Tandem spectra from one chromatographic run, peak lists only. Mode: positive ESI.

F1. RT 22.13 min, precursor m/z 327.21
122.929	4
129.005	7
149.023	8
165.069	5
175.163	4
183.014	10
199.032	15
227.163	7
229.259	5
235.263	10
249.148	6
257.247	9
271.103	4
277.094	4
281.105	7
285.152	7
291.137	18
292.159	4
295.289	13
296.067	14
298.940	8
309.115	100
318.180	5

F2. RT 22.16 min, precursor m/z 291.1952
149.001	9
150.016	4
159.119	6
160.064	7
162.065	5
172.040	4
175.006	5
176.000	8
177.033	8
178.000	19
214.141	4
219.146	22
228.246	5
231.091	6
232.106	47
238.147	6
246.080	8
256.090	40
274.156	100

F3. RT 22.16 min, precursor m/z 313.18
132.947	13
135.125	12
139.174	6
144.972	8
148.867	11
184.971	5
195.180	11
199.212	13
201.109	9
204.924	6
209.017	5
212.902	8
219.222	14
224.905	8
237.124	23
239.146	12
253.158	45
256.986	14
267.059	40
268.056	13
268.918	5
277.125	23
281.264	45
286.220	6
289.226	7
295.056	88
296.065	7
313.183	100

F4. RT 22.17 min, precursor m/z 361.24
177.016	5
187.217	7
194.930	4
209.099	4
225.082	5
229.227	5
248.828	4
279.171	5
289.065	6
303.209	5
306.750	5
307.254	10
320.098	6
323.210	10
325.151	100
342.218	6
343.110	69
351.982	5

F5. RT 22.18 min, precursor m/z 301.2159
116.982	8
159.164	9
160.133	11
173.026	8
187.146	9
188.209	9
196.000	9
199.195	20
200.040	10
201.086	12
202.011	8
210.163	7
213.259	10
223.156	9
224.214	11
232.157	8
237.127	7
238.273	8
240.220	11
241.270	13
242.135	18
255.165	11
256.275	22
265.275	18
266.126	70
274.201	7
283.182	38
284.188	100

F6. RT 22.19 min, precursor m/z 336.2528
227.054	4
250.059	6
252.212	6
282.138	7
291.195	100
292.233	5
295.009	4
300.090	5
304.914	6
318.119	19
318.676	5
319.321	84

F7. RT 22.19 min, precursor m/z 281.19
105.024	10
109.023	5
118.981	12
133.088	6
157.139	8
159.089	6
161.108	6
162.940	6
171.044	16
175.187	6
185.008	7
187.017	6
197.102	28
199.133	14
207.008	17
221.157	21
223.055	8
225.098	27
227.161	6
235.111	8
239.158	21
246.255	14
249.114	29
252.123	5
253.184	16
263.186	100
264.267	10
266.225	8

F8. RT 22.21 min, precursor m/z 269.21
106.994	17
121.059	6
155.002	10
179.000	5
233.045	5
251.029	100

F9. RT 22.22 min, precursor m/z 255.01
87.923	100
121.045	5
123.146	7
130.158	10
149.170	8
163.145	5
181.051	14
184.994	6
195.162	6
198.183	11
199.127	18
211.053	9
212.013	7
213.030	11
219.232	7
227.081	11
236.078	14
237.051	82

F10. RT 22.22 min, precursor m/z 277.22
81.050	9
106.997	19
121.052	36
135.035	57
136.899	13
147.161	26
149.164	51
159.117	9
161.041	11
162.907	19
167.165	8
170.998	16
173.143	7
177.042	12
189.014	8
195.171	8
203.173	20
207.041	14
213.241	18
217.205	7
221.241	13
231.119	36
235.234	39
241.226	34
245.303	11
249.248	30
259.077	100
260.051	10

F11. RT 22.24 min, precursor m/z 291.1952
148.991	7
151.024	5
159.064	8
161.015	6
174.991	8
176.975	10
231.099	100
237.162	7
245.142	5
255.127	23
273.113	55

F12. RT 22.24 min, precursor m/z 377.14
213.163	11
223.198	19
225.071	7
229.269	7
231.218	10
236.009	8
239.227	9
241.970	11
261.329	8
265.257	20
267.145	9
284.263	22
284.843	12
295.199	7
297.161	8
303.077	48
306.211	14
309.156	12
310.333	10
317.314	31
321.118	8
327.280	19
328.090	19
331.161	11
335.148	7
341.178	16
358.214	71
359.090	100

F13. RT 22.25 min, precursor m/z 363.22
114.968	5
135.021	13
149.018	5
162.969	100
200.077	5
259.050	4
285.024	19
295.267	4
307.213	5
313.281	8
317.176	6
325.286	11
327.293	9
331.387	7
334.945	4
345.090	31
363.223	5

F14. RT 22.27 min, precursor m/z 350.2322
155.040	11
202.974	9
221.198	15
229.263	4
231.867	4
237.221	4
258.281	4
262.004	5
283.288	4
287.327	10
297.107	21
308.969	5
314.140	5
315.165	100
331.130	12
332.191	41
333.240	86

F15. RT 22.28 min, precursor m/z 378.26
145.037	28
155.035	12
161.101	28
174.912	25
201.203	20
203.049	46
216.965	16
220.954	26
230.925	17
253.049	15
254.820	16
261.146	26
268.298	15
279.146	16
279.831	13
285.158	13
287.078	24
288.952	17
297.295	21
303.070	19
307.208	15
315.291	100
333.217	30
343.208	19
347.086	12
359.331	32
360.202	45
361.151	96

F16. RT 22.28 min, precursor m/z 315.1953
135.105	8
137.066	11
148.999	5
169.048	13
175.050	5
181.119	8
183.133	7
185.102	7
187.090	12
195.010	6
197.034	12
198.962	11
202.929	6
205.106	7
213.102	19
215.042	8
218.992	9
223.022	6
235.230	5
237.120	15
241.079	8
243.045	75
251.111	14
257.208	5
261.312	11
269.119	11
279.217	33
297.119	100

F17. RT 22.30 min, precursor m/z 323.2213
121.091	4
133.130	10
147.086	12
189.142	9
203.103	7
213.124	44
231.064	100
249.291	6
305.157	34

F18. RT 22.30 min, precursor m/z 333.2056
154.963	15
161.960	5
202.957	11
204.219	10
222.026	4
253.058	9
280.146	7
298.122	21
304.122	5
316.169	100

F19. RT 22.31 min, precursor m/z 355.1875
189.079	6
243.223	5
257.059	14
258.141	5
259.078	8
273.267	8
285.115	14
286.079	15
287.171	4
299.051	32
300.038	37
301.078	20
319.277	6
320.346	4
327.201	13
328.261	10
337.194	32
338.091	22
340.144	73
341.100	100
342.171	17

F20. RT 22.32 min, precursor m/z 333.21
138.955	6
155.006	15
160.968	6
202.965	18
213.089	5
220.922	14
251.050	4
269.269	5
279.180	7
287.236	6
297.137	19
315.173	100

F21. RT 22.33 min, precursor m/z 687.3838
199.172	34
286.040	25
355.312	97
391.364	22
399.263	49
413.049	19
476.372	22
493.420	53
531.029	48
546.530	15
553.887	20
555.120	13
571.167	5
579.287	45
617.417	9
626.932	49
641.122	40
643.131	100
648.167	8
650.990	77
655.042	30
655.890	72
658.667	5
669.172	94
670.363	54

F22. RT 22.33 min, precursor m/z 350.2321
135.096	10
169.022	5
175.109	10
179.134	8
187.117	8
204.218	4
216.213	5
216.917	6
222.120	6
259.227	10
269.130	5
277.173	47
278.723	7
295.064	7
305.331	5
309.181	20
315.283	12
316.210	100
319.364	12
320.250	5
321.024	4
333.145	66
334.123	54
335.286	6

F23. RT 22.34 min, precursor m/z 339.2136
173.225	6
207.018	100
243.244	4
269.115	17
270.186	5
291.203	66
293.062	11
294.258	5
307.160	6
309.153	91
311.189	5
321.287	27

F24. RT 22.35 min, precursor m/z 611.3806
224.850	8
307.235	70
310.306	4
325.114	6
341.215	13
342.702	15
357.128	15
383.151	19
410.885	18
449.132	5
475.357	13
479.158	35
499.365	13
531.194	7
551.359	36
552.261	8
553.415	5
567.165	18
570.030	13
574.366	16
575.014	15
579.021	12
581.464	15
583.587	24
591.430	9
593.115	100
594.110	4
602.101	9

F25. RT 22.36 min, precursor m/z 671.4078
269.797	18
339.142	46
357.226	12
376.364	25
402.700	62
433.250	4
455.465	57
472.282	12
497.355	50
509.396	32
510.133	53
510.734	23
534.954	16
555.419	36
556.722	17
585.428	69
591.058	56
598.747	36
602.370	23
635.066	34
638.716	10
650.743	98
653.083	100
653.607	12
658.449	74

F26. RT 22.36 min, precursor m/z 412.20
152.881	9
255.282	12
260.985	33
262.037	8
299.048	16
302.286	11
306.065	14
308.311	13
313.346	49
314.213	8
332.168	10
335.288	8
343.393	12
344.295	24
349.218	26
352.295	100
354.956	10
361.111	8
367.420	18
369.247	57
370.161	50
370.904	11
376.143	32
379.254	10
380.408	30
388.844	25
394.187	36
394.995	26

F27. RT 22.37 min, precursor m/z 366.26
219.008	9
281.154	15
299.052	17
313.252	19
316.994	5
325.048	7
331.111	100
348.089	10

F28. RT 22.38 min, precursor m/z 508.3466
311.365	14
313.093	5
329.127	100
363.355	6
381.105	11
384.327	6
398.841	5
427.442	4
449.345	4
473.251	22
490.062	6
490.791	88

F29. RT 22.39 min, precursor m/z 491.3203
149.177	9
224.110	5
225.040	8
243.038	9
245.001	9
255.089	12
279.290	9
283.946	6
289.301	4
303.293	4
305.250	11
307.210	7
322.025	5
329.128	7
353.173	7
399.326	7
406.701	12
411.031	51
417.122	7
424.760	10
431.273	24
459.047	4
472.160	28
472.983	100
481.926	62
482.516	5

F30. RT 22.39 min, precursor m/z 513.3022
179.132	9
185.129	45
186.025	7
215.274	6
259.056	100
267.282	15
305.036	42
317.967	5
351.357	99
367.448	11
387.222	8
393.223	34
421.485	63
427.119	15
431.167	59
438.976	32
444.748	44
453.204	82
454.822	95
459.709	6
460.328	12
466.950	21
468.222	20
481.199	16
485.199	15
491.019	29
495.130	64
496.140	24

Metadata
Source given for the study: sea water
Acquired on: TSQ Vantage (Thermo Scientific)
Method: reverse phase LC, TSQ Vantage SRM, ESI
Setting: coastal bay, surface water
Material: surface seawater
Data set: MetaboLights MTBLS293 - GNPS Metabolites from surface seawater collected in Narragansett Bay
